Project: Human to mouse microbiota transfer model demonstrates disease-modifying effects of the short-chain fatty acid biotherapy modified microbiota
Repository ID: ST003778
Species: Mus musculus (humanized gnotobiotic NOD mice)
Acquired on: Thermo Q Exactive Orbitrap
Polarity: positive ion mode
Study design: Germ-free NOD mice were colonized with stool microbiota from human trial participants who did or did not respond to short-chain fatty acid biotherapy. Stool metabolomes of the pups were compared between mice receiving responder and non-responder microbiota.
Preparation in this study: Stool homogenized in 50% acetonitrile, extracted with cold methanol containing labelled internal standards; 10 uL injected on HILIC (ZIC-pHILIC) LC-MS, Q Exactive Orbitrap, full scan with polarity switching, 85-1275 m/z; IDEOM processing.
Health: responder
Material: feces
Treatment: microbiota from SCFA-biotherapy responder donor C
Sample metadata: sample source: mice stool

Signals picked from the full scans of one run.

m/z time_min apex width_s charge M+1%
324.1922 10.52 1.1e6 16 - -
529.1775 10.52 1.1e6 15 - -
204.1236 10.54 5.2e6 15 - -
236.1032 10.54 2.6e6 17 - -
273.1173 10.54 1.6e6 41 - -
243.6559 10.54 1.6e6 16 - -
397.1605 10.54 1.1e6 10 - -
335.1803 10.54 1.1e6 18 - -
142.0865 10.55 1.5e6 13 - -
291.1337 10.55 1.5e6 13 - -
196.6007 10.55 1.2e6 8 - -
425.2399 10.55 1.1e6 11 - -
280.1657 10.55 9.6e5 8 - -
369.1300 10.55 9.6e5 15 - -
197.0926 10.57 2.5e6 23 - -
337.1442 10.57 2.5e6 24 - -
388.1481 10.57 1.8e6 11 - -
334.1746 10.57 1.4e6 20 - -
358.1119 10.57 1.2e6 75 - -
440.2116 10.57 1.1e6 15 - -
175.1084 10.57 9.7e5 14 - -
220.0830 10.58 1.4e6 31 - -
129.0549 10.58 1.3e6 29 - -
250.1440 10.58 1.1e6 22 - -
228.0508 10.60 5.2e6 15 - -
295.1278 10.60 3.4e6 21 - -
347.0952 10.60 1.5e6 20 - -
164.0710 10.60 1.3e6 15 - -
163.0482 10.60 1.2e6 12 - -
217.1080 10.60 1.1e6 57 - -
215.1132 10.60 9.9e5 9 - -
361.1613 10.60 9.8e5 15 - -
420.1858 10.60 9.7e5 16 - -
394.1981 10.60 9.4e5 15 - -
299.2445 10.61 4.5e6 20 1 27
142.0633 10.61 3.8e6 14 - -
359.1580 10.61 3.5e6 10 - -
256.1291 10.61 3.4e6 14 - -
226.0697 10.61 3.2e6 38 - -
342.1393 10.61 2.9e6 17 - -
325.1758 10.61 2.3e6 16 - -
318.1179 10.61 1.4e6 40 - -
169.0694 10.61 1.4e6 15 - -
170.0929 10.61 1.3e6 19 - -
385.1609 10.61 1.2e6 11 - -
156.0770 10.63 3.5e6 17 - -
243.1344 10.63 2.5e6 25 - -
320.1343 10.63 2.3e6 19 - -
370.1614 10.63 2.2e6 16 - -
410.1673 10.63 1.7e6 16 - -
406.2084 10.63 1.7e6 14 - -
280.0925 10.63 1.6e6 20 - -
356.1463 10.63 1.5e6 15 - -
206.0820 10.63 1.4e6 18 - -
301.1207 10.63 1.3e6 35 - -
222.1129 10.63 1.1e6 10 - -
310.1280 10.63 1.1e6 30 - -
416.1564 10.63 1.0e6 19 - -
179.0821 10.63 1.0e6 15 - -
437.2404 10.64 3.8e6 12 - -
211.1181 10.64 3.4e6 15 - -
141.0547 10.64 3.1e6 15 - -
231.0975 10.64 2.4e6 15 - -
240.0983 10.64 2.4e6 24 - -
355.2229 10.64 1.7e6 16 - -
322.1406 10.64 1.6e6 24 - -
207.0664 10.64 1.3e6 15 - -
210.0978 10.64 9.5e5 13 - -
314.1592 10.66 2.8e6 51 - -
341.1840 10.66 1.6e6 7 - -
95.0605 10.66 1.6e6 15 - -
205.0906 10.66 1.4e6 59 - -
199.1082 10.66 1.2e6 20 - -
233.1003 10.67 4.5e6 15 - -
146.0717 10.67 2.5e6 27 - -
256.1408 10.69 3.7e6 23 - -
194.1033 10.69 2.7e6 15 - -
181.0589 10.69 2.6e6 25 - -
206.0665 10.69 2.3e6 16 - -
349.1106 10.69 2.0e6 17 - -
368.1343 10.69 1.9e6 23 - -
266.1134 10.69 1.4e6 25 - -
299.0740 10.69 1.1e6 16 - -
242.1390 10.69 1.1e6 6 - -
246.1453 10.70 2.9e6 15 - -
298.1489 10.70 2.4e6 17 - -
211.0697 10.70 2.3e6 15 - -
188.1287 10.70 1.9e6 15 - -
113.0711 10.70 1.6e6 14 - -
192.0664 10.70 1.5e6 14 - -
306.1557 10.70 1.4e6 26 - -
348.1767 10.70 1.3e6 28 - -
382.1981 10.70 9.7e5 62 - -
310.1504 10.70 9.3e5 24 - -
227.1395 10.72 4.5e6 21 - -
300.1442 10.72 3.3e6 27 - -
354.1669 10.72 1.5e6 14 - -
413.1552 10.72 1.2e6 5 - -
696.5389 10.72 1.2e6 8 - -
208.0343 10.73 2.3e6 12 - -
378.1764 10.73 2.2e6 57 - -
332.1340 10.73 1.6e6 34 - -
147.0655 10.73 1.4e6 18 - -
297.1089 10.73 1.1e6 14 - -
326.1232 10.73 9.5e5 5 - -
228.1795 10.73 9.5e5 12 - -
186.1131 10.75 2.9e6 18 - -
329.1342 10.75 2.2e6 16 - -
390.2029 10.75 1.7e6 21 - -
116.0496 10.75 1.6e6 15 - -
340.1580 10.75 1.4e6 29 - -
271.0813 10.75 1.3e6 30 - -
388.1115 10.75 1.2e6 6 - -
597.1463 10.75 1.1e6 16 - -
317.1343 10.75 1.1e6 32 - -
364.1867 10.75 1.1e6 16 - -
115.0505 10.75 1.0e6 14 - -
344.1834 10.75 9.9e5 14 - -
208.0930 10.76 3.9e6 6 - -
233.1136 10.76 2.0e6 12 - -
324.1108 10.76 1.6e6 25 - -
193.1423 10.76 1.5e6 41 - -
303.1052 10.76 1.2e6 50 - -
291.1558 10.76 1.1e6 32 - -
254.1384 10.78 3.5e6 14 - -
220.1084 10.78 2.9e6 13 - -
184.0974 10.78 2.9e6 21 - -
134.0603 10.78 2.8e6 14 - -
246.0169 10.78 1.8e6 15 - -
352.1871 10.78 1.8e6 15 - -
232.0819 10.78 1.5e6 20 - -
144.0811 10.78 1.0e6 18 - -
92.0495 10.78 9.7e5 12 - -
274.0068 10.78 9.5e5 15 - -
272.1252 10.79 4.3e6 55 - -
300.1201 10.79 4.0e6 29 - -
331.1503 10.79 2.1e6 32 - -
348.1560 10.79 1.5e6 16 - -
459.0783 10.79 1.4e6 13 - -
148.0395 10.79 1.4e6 15 - -
291.0851 10.79 1.1e6 10 - -
185.0716 10.79 9.4e5 6 - -
231.1172 10.81 2.8e6 16 - -
373.1606 10.81 2.2e6 17 - -
273.0022 10.81 2.2e6 23 - -
415.1143 10.81 1.8e6 11 - -
342.1556 10.81 1.3e6 25 - -
250.0937 10.81 1.3e6 45 - -
284.1616 10.81 9.4e5 23 - -
252.0248 10.83 5.0e6 19 - -
280.1403 10.83 3.7e6 35 - -
196.0720 10.83 3.1e6 41 - -
214.1192 10.83 3.0e6 18 - -
349.1521 10.83 2.6e6 12 - -
208.0878 10.83 2.6e6 14 - -
144.0446 10.83 1.8e6 15 - -
190.0983 10.83 1.7e6 10 - -
208.1393 10.83 1.2e6 15 - -
165.0763 10.83 1.1e6 14 - -
162.0627 10.83 9.8e5 11 - -
258.1455 10.83 9.7e5 25 - -
208.0279 10.84 2.6e6 10 - -
265.1187 10.84 2.5e6 24 - -
360.1652 10.84 2.1e6 15 - -
234.0879 10.84 1.9e6 15 - -
271.0692 10.84 1.3e6 12 - -
537.1706 10.84 1.1e6 11 - -
187.0583 10.86 2.0e6 25 - -
272.0883 10.86 1.8e6 12 - -
313.0525 10.86 1.5e6 16 - -
330.1679 10.86 1.2e6 22 - -
341.1335 10.86 9.3e5 28 - -
498.1241 10.87 4.1e6 13 1 27
227.1283 10.87 3.1e6 15 - -
260.1022 10.87 2.0e6 12 - -
559.1512 10.87 1.8e6 13 - -
298.0907 10.87 1.4e6 23 - -
508.1431 10.87 1.4e6 14 - -
181.0975 10.87 1.0e6 21 - -
293.1131 10.87 9.8e5 25 - -
237.1238 10.87 9.8e5 42 - -
335.1806 10.87 9.8e5 15 - -
138.0434 10.89 1.4e6 15 - -
183.0962 10.89 1.3e6 18 - -
175.0794 10.90 4.8e6 12 - -
202.1191 10.90 3.1e6 24 - -
208.0985 10.90 1.8e6 10 - -
218.1391 10.90 1.4e6 41 - -
280.1659 10.92 2.5e6 17 - -
262.0925 10.92 1.9e6 17 - -
326.1244 10.92 1.5e6 7 - -
244.1549 10.92 1.3e6 28 - -
245.0635 10.92 1.1e6 19 - -
241.1298 10.92 1.0e6 52 - -
252.1598 10.92 1.0e6 15 - -
477.2363 10.92 9.8e5 8 - -
196.1085 10.93 3.8e6 17 - -
334.1762 10.93 2.7e6 20 - -
278.1129 10.93 2.2e6 13 - -
406.1707 10.93 1.3e6 15 - -
